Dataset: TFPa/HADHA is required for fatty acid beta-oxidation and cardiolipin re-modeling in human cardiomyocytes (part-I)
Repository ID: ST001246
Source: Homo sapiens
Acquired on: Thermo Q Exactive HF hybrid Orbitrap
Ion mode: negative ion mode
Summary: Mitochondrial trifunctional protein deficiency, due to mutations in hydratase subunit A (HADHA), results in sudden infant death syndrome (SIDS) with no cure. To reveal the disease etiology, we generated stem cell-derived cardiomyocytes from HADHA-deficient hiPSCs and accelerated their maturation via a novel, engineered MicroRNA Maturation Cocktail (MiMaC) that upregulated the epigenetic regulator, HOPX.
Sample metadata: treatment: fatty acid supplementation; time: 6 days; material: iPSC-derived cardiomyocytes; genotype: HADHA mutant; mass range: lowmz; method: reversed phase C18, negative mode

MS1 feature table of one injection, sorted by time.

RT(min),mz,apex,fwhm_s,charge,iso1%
3.33,418.3258,2.2e5,4,-,-
3.33,276.9916,2.1e5,2,-,-
3.33,174.9532,2.0e5,2,-,-
3.33,104.9340,2.0e5,2,-,-
3.33,298.1301,1.8e5,3,-,-
3.33,269.0883,1.8e5,6,-,-
3.33,196.9009,1.6e5,1,-,-
3.33,171.1018,1.6e5,3,-,-
3.33,276.8744,1.5e5,4,-,-
3.33,270.9747,1.5e5,2,-,-
3.33,583.3531,1.4e5,2,-,-
3.33,110.0347,1.3e5,4,-,-
3.33,630.3690,1.3e5,2,-,-
3.33,288.0307,1.2e5,3,-,-
3.34,104.9318,8.7e5,2,-,-
3.34,331.2674,8.5e5,3,1,23
3.34,358.1513,7.9e5,3,1,20
3.34,112.9844,7.0e5,3,-,-
3.34,571.1658,6.2e5,2,1,30
3.34,230.0487,6.0e5,2,-,-
3.34,184.0427,5.7e5,3,-,-
3.34,405.3039,5.5e5,3,1,34
3.34,103.2630,5.2e5,2,-,-
3.34,227.2014,4.6e5,7,1,26
3.34,615.5395,4.3e5,2,1,51
3.34,235.8438,4.2e5,2,-,-
3.34,365.2673,3.6e5,2,-,-
3.34,987.4020,3.6e5,2,1,66
3.34,104.8225,3.5e5,2,-,-
3.34,389.2911,3.2e5,3,-,-
3.34,188.9709,3.1e5,3,-,-
3.34,351.2519,3.0e5,2,-,-
3.34,103.3745,2.9e5,2,-,-
3.34,241.2169,2.9e5,5,-,-
3.34,105.0434,2.9e5,2,-,-
3.34,416.2839,2.5e5,2,-,-
3.34,236.0948,2.4e5,2,-,-
3.34,235.8514,2.3e5,2,-,-
3.34,166.0320,2.1e5,2,-,-
3.34,337.2363,2.1e5,2,-,-
3.34,176.9485,1.8e5,2,-,-
3.34,262.9760,1.8e5,2,-,-
3.34,194.9053,1.7e5,2,-,-
3.34,178.0613,1.7e5,31,-,-
3.34,137.0345,1.6e5,5,-,-
3.34,445.3535,1.6e5,2,-,-
3.34,103.2651,1.5e5,2,-,-
3.34,363.2573,1.5e5,1,-,-
3.34,291.0076,1.5e5,4,-,-
3.34,302.0886,1.5e5,7,-,-
3.34,672.4167,1.5e5,3,-,-
3.34,203.0568,1.4e5,2,-,-
3.34,339.2327,1.2e5,2,-,-
3.34,187.0091,1.2e5,5,-,-
3.35,212.1340,5.4e5,3,-,-
3.35,202.9868,3.0e5,12,-,-
3.35,127.0365,2.4e5,2,-,-
3.35,282.2520,2.0e5,4,-,-
3.35,279.2329,1.7e5,12,-,-
3.35,528.4174,1.6e5,2,-,-
3.35,166.9828,1.3e5,2,-,-
3.35,323.2204,1.3e5,2,-,-
3.35,128.0342,1.3e5,9,-,-
3.35,383.1745,1.2e5,3,-,-
3.35,141.0522,2.6e5,5,-,-
3.36,212.0933,3.1e5,4,-,-
3.36,304.2447,1.6e5,2,-,-
3.37,212.0590,4.0e5,24,-,-
3.37,215.8967,1.3e5,3,-,-
3.37,208.3534,1.3e5,3,-,-
3.38,115.9195,8.8e5,2,-,-
3.39,212.0557,2.2e5,6,-,-
3.39,208.3519,1.5e5,6,-,-
3.39,136.0505,1.2e5,19,-,-
3.40,158.9380,1.5e5,5,-,-
3.40,115.0290,1.2e5,6,-,-
3.40,211.2255,1.2e5,3,-,-
3.41,115.9195,1.1e6,4,-,-
3.41,212.0156,6.4e5,5,-,-
3.41,791.4882,4.3e5,2,1,54
3.41,139.0059,2.2e5,3,-,-
3.41,121.9429,1.9e5,16,-,-
3.41,923.5075,1.2e5,2,-,-
3.41,136.8906,1.2e5,5,-,-
3.43,215.8961,1.3e5,5,-,-
3.44,447.3846,4.8e5,2,1,41
3.44,461.3640,3.0e5,2,1,37
3.45,212.0171,7.7e5,7,-,-
3.45,463.3797,4.0e5,3,1,23
3.45,133.0508,1.2e5,4,-,-
3.45,680.4517,1.2e5,2,-,-
3.45,212.1343,5.2e5,3,-,-
3.45,694.4677,3.7e5,2,1,45
3.45,445.3693,1.6e5,3,1,18
3.46,741.4730,2.5e5,2,1,32
3.46,246.9811,1.6e5,18,-,-
3.47,409.3690,3.4e5,3,1,26
3.47,431.3379,1.8e5,2,-,-
3.48,212.0967,1.6e5,9,-,-
3.48,361.3114,3.4e5,3,-,-
3.49,211.2269,1.8e5,3,-,-
3.49,212.9270,1.7e5,5,-,-
3.50,212.0933,2.0e5,9,-,-
3.50,841.5042,2.4e5,3,1,58
3.50,397.3325,1.2e5,2,-,-
3.51,119.9458,4.0e5,14,-,-
3.51,116.9713,2.5e5,27,-,-
3.51,401.3273,1.6e5,2,-,-
3.51,423.3272,1.5e5,4,-,-
3.51,143.9903,1.4e5,17,-,-
3.54,222.9364,1.2e5,2,-,-
3.54,867.5192,1.2e5,3,-,-
3.54,817.5040,9.0e5,4,1,51
3.54,127.0004,8.0e5,3,-,-
3.54,212.0169,7.3e5,2,-,-
3.55,635.4114,4.2e5,2,1,58
3.56,212.1329,7.6e5,6,-,-
3.56,607.4224,1.8e5,2,-,-
3.56,395.2656,1.1e5,14,-,-
3.57,243.9531,2.4e5,22,-,-
3.58,767.4879,2.1e5,5,1,51
3.58,443.2475,1.3e5,3,-,-
3.59,212.0194,7.3e5,6,1,11
3.59,742.5041,1.8e5,2,-,-
3.59,743.4871,6.6e5,4,1,41
3.59,119.9458,3.7e5,11,-,-
3.60,215.8995,1.3e5,9,-,-
3.62,212.9253,1.9e5,3,-,-
3.62,211.2290,1.8e5,4,-,-
3.62,638.4198,1.7e5,2,-,-
3.63,287.9944,1.8e5,9,-,-
3.63,117.9275,1.6e5,31,-,-
3.63,396.3484,2.0e5,2,1,17
3.65,819.5197,9.3e5,3,1,59
3.65,459.3273,8.8e5,3,1,34
3.65,127.0004,8.6e5,4,-,-
3.65,156.9800,3.8e5,61,-,-
3.65,420.3229,1.2e5,6,-,-
3.65,136.8906,1.2e5,6,-,-
3.65,137.0346,1.2e5,3,-,-
3.65,505.3324,1.1e5,2,1,28
3.66,101.9325,6.5e5,64,1,5
3.66,239.0594,6.5e5,2,-,-
3.66,729.1790,3.6e5,2,1,67
3.66,843.5191,3.6e5,3,1,46
3.66,134.8935,3.4e5,8,-,-
3.66,139.0059,2.7e5,9,-,-
3.66,166.0396,2.6e5,2,-,-
3.66,223.0279,2.5e5,2,-,-
3.66,851.5070,2.4e5,3,-,-
3.66,149.0085,2.0e5,2,-,-
3.66,875.5069,1.1e5,5,-,-
3.66,313.0786,8.7e5,2,1,25
3.66,212.0557,2.5e5,14,-,-
3.66,719.1502,1.7e5,2,-,-
3.66,167.0366,1.4e5,3,-,-
3.66,721.1485,1.2e5,2,-,-
3.67,459.3483,4.4e5,3,1,33
3.67,145.0509,1.9e5,33,-,-
3.69,114.9351,2.8e5,40,-,-
3.69,211.2284,1.9e5,7,-,-
3.70,1167.7022,1.4e5,2,1,97
3.71,212.1341,5.7e5,3,-,-
3.72,337.3114,1.0e6,3,1,25
3.72,208.3504,1.4e5,20,-,-
3.73,743.4882,8.5e5,3,1,41
3.73,479.3742,2.2e5,2,1,42
3.73,855.5046,1.3e5,2,-,-
3.75,959.3528,8.9e5,3,1,73
3.75,962.3251,4.1e5,3,1,77
3.75,945.3375,3.6e5,2,1,52
3.75,1059.3157,2.9e5,3,1,64
3.75,935.3084,2.1e5,3,1,64
3.75,869.5351,1.2e5,2,-,-
3.75,539.3955,1.9e5,3,-,-
3.76,183.0669,1.2e5,2,-,-
3.77,212.0900,4.3e5,98,-,-
3.78,716.4326,2.8e5,2,1,47
3.79,881.5203,3.0e5,5,1,59
3.79,459.3272,1.5e5,3,-,-
3.79,139.0059,3.0e5,7,-,-
3.79,160.9729,2.6e5,49,-,-
3.79,719.4880,2.5e5,4,1,51
3.79,122.0347,2.2e5,12,-,-
3.79,425.3064,1.9e5,2,-,-
3.79,797.5257,1.4e5,3,-,-
3.79,493.3595,1.3e5,3,-,-
3.79,395.2658,1.2e5,3,-,-
3.79,136.8906,1.2e5,4,-,-
3.80,901.5227,2.0e5,4,-,-
3.80,481.3309,1.9e5,27,-,-
3.80,133.0396,1.3e5,8,-,-
3.80,675.3906,1.2e5,5,-,-
3.81,121.0395,1.9e5,31,-,-
3.82,116.0242,2.3e5,60,-,-
3.82,212.9261,2.0e5,11,-,-
3.82,212.0591,3.4e5,18,-,-
3.82,211.2286,1.8e5,10,-,-
3.84,363.3271,1.9e5,2,-,-
3.84,519.3484,1.3e5,2,-,-
